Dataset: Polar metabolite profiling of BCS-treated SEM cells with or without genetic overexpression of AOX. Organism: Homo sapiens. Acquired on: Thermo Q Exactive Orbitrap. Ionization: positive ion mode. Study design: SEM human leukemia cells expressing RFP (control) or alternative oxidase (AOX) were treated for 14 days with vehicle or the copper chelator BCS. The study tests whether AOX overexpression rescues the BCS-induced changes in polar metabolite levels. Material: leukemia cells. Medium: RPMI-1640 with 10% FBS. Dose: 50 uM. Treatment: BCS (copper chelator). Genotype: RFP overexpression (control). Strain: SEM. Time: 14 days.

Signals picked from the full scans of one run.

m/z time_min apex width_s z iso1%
116.107 8.74 7.1e4 18 - -
328.112 8.74 6.8e4 12 - -
293.009 8.74 6.6e4 9 - -
162.997 8.74 4.7e4 26 - -
164.143 8.74 4.5e4 30 - -
363.170 8.74 4.4e4 18 - -
95.060 8.74 4.1e4 29 - -
254.107 8.74 3.9e4 18 - -
88.112 8.76 1.8e5 15 - -
211.018 8.76 8.1e4 12 - -
207.159 8.76 4.6e4 29 - -
252.143 8.76 4.2e4 23 - -
123.091 8.76 3.7e4 21 - -
293.174 8.76 3.6e4 20 - -
164.091 8.79 4.8e5 21 - -
157.073 8.79 1.6e5 12 - -
165.080 8.79 1.5e5 15 - -
167.092 8.79 1.1e5 19 - -
343.151 8.79 9.6e4 13 - -
156.070 8.79 8.8e4 12 - -
165.079 8.79 7.0e4 11 - -
431.382 8.79 6.7e4 18 - -
81.044 8.79 5.7e4 32 - -
722.503 8.79 5.0e4 27 - -
185.117 8.79 4.9e4 29 - -
253.179 8.79 4.7e4 27 - -
208.169 8.79 4.7e4 20 - -
89.067 8.79 4.6e4 12 - -
138.066 8.79 4.4e4 12 - -
165.051 8.79 4.2e4 27 - -
165.031 8.79 4.0e4 9 - -
181.122 8.79 4.0e4 30 - -
114.055 8.81 4.7e5 16 - -
176.091 8.81 3.4e5 9 - -
165.095 8.81 1.4e5 10 - -
117.075 8.81 9.6e4 22 - -
647.454 8.81 8.0e4 17 - -
187.070 8.81 7.4e4 9 - -
117.082 8.81 6.2e4 13 - -
300.200 8.81 5.3e4 38 - -
